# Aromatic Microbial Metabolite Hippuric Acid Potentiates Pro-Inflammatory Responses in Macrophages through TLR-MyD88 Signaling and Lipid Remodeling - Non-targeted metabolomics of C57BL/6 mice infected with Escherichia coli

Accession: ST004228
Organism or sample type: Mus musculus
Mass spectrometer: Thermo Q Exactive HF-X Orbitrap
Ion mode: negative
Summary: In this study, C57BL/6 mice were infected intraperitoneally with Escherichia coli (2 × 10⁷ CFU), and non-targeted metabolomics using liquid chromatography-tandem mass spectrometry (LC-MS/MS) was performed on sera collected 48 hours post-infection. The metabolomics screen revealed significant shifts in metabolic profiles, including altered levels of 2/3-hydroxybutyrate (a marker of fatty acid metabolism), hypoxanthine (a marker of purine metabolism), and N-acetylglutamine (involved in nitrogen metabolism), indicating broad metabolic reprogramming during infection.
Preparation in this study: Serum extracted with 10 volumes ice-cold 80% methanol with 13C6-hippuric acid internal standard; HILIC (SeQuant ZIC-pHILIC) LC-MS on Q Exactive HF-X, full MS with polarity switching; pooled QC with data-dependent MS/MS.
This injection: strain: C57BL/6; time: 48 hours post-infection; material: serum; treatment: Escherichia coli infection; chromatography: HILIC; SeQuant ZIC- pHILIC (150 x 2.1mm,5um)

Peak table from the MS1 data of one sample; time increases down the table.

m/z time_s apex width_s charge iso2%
169.0869 170 4.4e5 11 - -
155.0713 170 4.0e5 28 - -
243.1239 170 4.0e5 8 - -
227.1289 170 3.9e5 6 - -
217.1082 170 3.8e5 9 - -
520.2684 170 3.7e5 7 - -
484.2597 170 3.6e5 26 - -
80.9651 170 3.4e5 19 - -
103.0037 171 2.4e6 4 - -
208.1029 171 2.3e6 4 - -
270.0619 171 2.2e6 4 - -
219.0951 171 2.1e6 3 - -
175.0723 171 1.9e6 4 - -
175.0976 171 1.7e6 3 - -
215.0019 171 1.5e6 4 - -
227.9973 171 1.4e6 4 - -
544.2685 171 1.3e6 6 - -
417.2132 171 1.3e6 6 - -
228.1005 171 6.1e5 3 - -
568.2687 171 4.6e5 10 - -
136.0403 171 4.2e5 12 - -
173.0454 171 2.6e5 13 - -
214.0847 172 1.9e6 7 - -
160.0699 172 1.8e6 6 - -
404.1925 172 1.3e6 6 1 -
321.1472 172 1.2e6 4 - -
429.1767 172 7.5e5 6 - -
204.0877 172 7.5e5 6 - -
261.0162 172 4.7e5 9 - -
193.0618 172 3.2e5 6 - -
274.0934 174 1.2e6 7 - -
133.0582 174 8.4e5 8 - -
194.0872 174 6.0e5 6 - -
124.0073 174 5.9e5 6 - -
90.0188 174 5.1e5 7 - -
389.1819 174 4.3e5 7 - -
109.0294 174 4.0e5 7 - -
271.1552 175 9.0e5 9 - -
135.0738 175 7.9e5 7 - -
246.1533 175 4.3e5 7 - -
263.0594 175 3.5e5 8 - -
211.1339 175 3.3e5 8 - -
365.1969 175 2.5e5 7 - -
155.0019 176 1.1e6 9 - -
222.0915 176 3.6e5 10 - -
553.2296 176 2.2e5 13 - -
114.0685 177 1.2e6 8 - -
231.0775 177 1.1e6 7 - -
229.1445 177 9.7e5 8 - -
76.9700 177 7.9e5 49 - -
174.0771 177 7.3e5 8 - -
73.0295 179 3.1e6 6 - -
378.2416 179 6.8e5 15 - -
158.0610 179 5.6e5 9 - -
381.1781 179 2.5e5 10 - -
254.0704 180 2.4e6 10 - -
180.0335 180 6.0e5 15 - -
304.1224 180 4.2e5 11 - -
416.2008 180 2.2e5 10 - -
186.0560 180 2.2e5 7 - -
283.0823 181 4.2e6 4 1 -
215.1037 183 1.1e6 11 - -
151.5574 183 3.4e5 10 - -
186.0407 183 3.3e5 10 - -
207.5967 183 2.1e5 11 - -
73.0295 184 3.2e6 8 1 -
179.0349 184 2.6e6 4 - -
210.0883 185 7.0e5 13 - -
160.0614 185 4.3e5 12 - -
197.0316 186 4.3e6 25 1 -
130.0508 186 2.4e6 6 - -
417.1193 186 5.2e5 12 - -
325.1075 186 4.7e5 10 - -
380.2573 186 2.8e5 12 - -
190.0510 187 7.0e5 11 - -
232.1190 188 1.1e6 10 1 -
296.6169 188 7.4e5 15 - -
75.0034 188 4.4e5 9 - -
247.0030 188 2.9e5 10 - -
107.0501 189 1.2e6 13 1 -
293.0780 189 5.6e5 10 - -
154.0369 189 2.8e5 35 - -
112.9855 190 2.9e6 10 - -
121.0294 190 2.6e6 35 1 -
101.0607 190 2.3e6 5 - -
96.9774 190 4.1e5 75 - -
106.0423 190 2.6e5 10 - -
181.0540 190 2.3e5 9 - -
130.0508 192 3.3e6 6 1 -
75.0152 193 3.1e5 8 - -
88.0404 195 6.4e5 17 - -
227.1289 195 3.8e5 30 - -
281.0990 195 2.5e5 21 - -
101.0607 196 2.4e6 20 1 8
180.0666 196 2.7e5 22 - -
214.0769 197 3.6e5 12 - -
115.0763 198 2.4e6 44 - -
93.0013 198 4.2e5 42 - -
167.0172 198 2.7e5 15 - -
443.0679 198 2.6e5 12 - -
221.0303 199 1.3e6 16 - -
385.1287 199 7.0e5 16 1 -
146.0822 199 4.9e5 15 - -
440.1412 199 2.4e5 15 - -
112.9855 201 3.4e6 45 - -
187.0418 201 2.3e6 3 - -
145.0505 201 1.7e6 18 - -
215.0733 201 1.4e6 12 - -
117.0192 201 9.0e5 13 - -
113.0607 201 4.6e5 20 - -
388.0557 201 4.4e5 12 - -
75.0103 201 4.3e5 17 - -
149.0454 201 4.0e5 17 - -
451.0536 201 2.7e5 7 - -
322.0771 201 2.2e5 16 - -
98.9668 201 2.0e5 31 - -
187.9998 201 2.0e5 9 - -
102.7361 202 2.1e5 10 - -
91.0286 203 2.5e6 6 - -
269.1394 204 4.2e5 18 - -
247.0630 205 6.5e5 12 - -
111.0199 205 6.1e5 19 - -
240.1003 205 4.9e5 26 - -
252.0878 205 3.8e5 13 - -
200.0612 206 2.8e6 13 - -
316.1209 206 5.6e5 8 - -
319.0477 207 1.1e6 12 - -
134.0659 207 4.2e5 11 - -
250.1449 207 3.2e5 36 - -
103.0037 207 2.9e5 11 - -
318.0513 207 2.3e5 11 - -
210.0441 208 1.8e6 16 - -
103.0341 208 3.6e5 13 - -
238.1085 208 2.0e5 4 - -
88.9799 210 8.0e5 4 - -
169.0618 210 8.0e5 19 - -
103.0485 210 5.3e5 16 - -
213.1861 211 3.0e5 9 - -
130.9311 211 2.6e5 16 - -
100.9855 212 3.2e5 29 - -
114.0243 212 2.3e5 11 - -
115.0207 214 8.0e5 28 - -
88.7803 215 1.6e6 11 - -
89.2694 215 1.5e6 11 - -
207.9941 216 8.4e5 10 - -
126.9049 217 1.7e6 10 - -
270.9755 217 6.5e5 25 - -
289.0373 217 5.4e5 17 - -
261.0438 217 5.0e5 15 - -
221.0122 220 2.3e6 9 - -
71.0138 220 1.6e6 17 - -
179.0560 220 1.2e6 11 - -
137.0355 220 8.4e5 10 - -
160.0614 223 3.2e6 17 - -
196.0284 224 1.4e6 13 - -
263.0231 225 2.0e6 10 - -
288.9861 225 3.4e5 25 - -
207.0949 226 3.6e5 11 - -
197.0315 227 3.7e6 7 - -
245.0837 227 5.5e5 8 - -
258.0790 227 4.5e5 16 - -
283.0823 227 3.1e5 26 - -
147.0662 229 2.4e6 12 - -
135.0450 229 1.3e6 11 - -
107.0502 229 3.2e5 8 - -
105.0556 229 2.5e5 12 - -
203.0325 229 2.1e5 9 - -
130.0508 230 3.9e6 6 - -
89.0311 230 2.8e6 7 - -
279.0681 230 2.4e6 10 1 -
163.0399 230 1.4e6 10 - -
89.0293 230 9.4e5 12 - -
278.0718 230 6.6e5 9 - -
255.0888 230 4.3e5 17 - -
88.0405 230 2.7e5 19 - -
89.0322 231 1.9e6 6 - -
119.0348 232 2.7e6 7 - -
134.0372 232 5.6e5 10 - -
392.1385 232 4.1e5 10 - -
172.9578 232 2.3e5 13 - -
73.0294 233 2.1e6 33 - -
235.0823 234 3.2e6 3 - -
192.0336 234 4.1e5 9 - -
249.0630 234 3.0e5 16 - -
150.0229 234 2.3e5 9 - -
339.1998 234 2.0e5 33 - -
87.0452 235 2.2e6 17 - -
89.0315 235 1.3e6 6 - -
165.0053 235 3.3e5 11 - -
297.1529 235 2.4e5 117 - -
216.0560 236 3.2e5 21 - -
144.1110 236 3.1e5 180 - -
349.2054 236 2.0e5 12 - -
167.0212 238 2.6e5 20 - -
215.1288 238 2.3e5 13 - -
138.0195 239 3.2e6 44 - -
91.0220 239 3.1e6 11 1 -
112.9855 240 2.9e6 9 - -
122.9756 240 5.3e5 61 - -
213.0153 240 4.2e5 63 - -
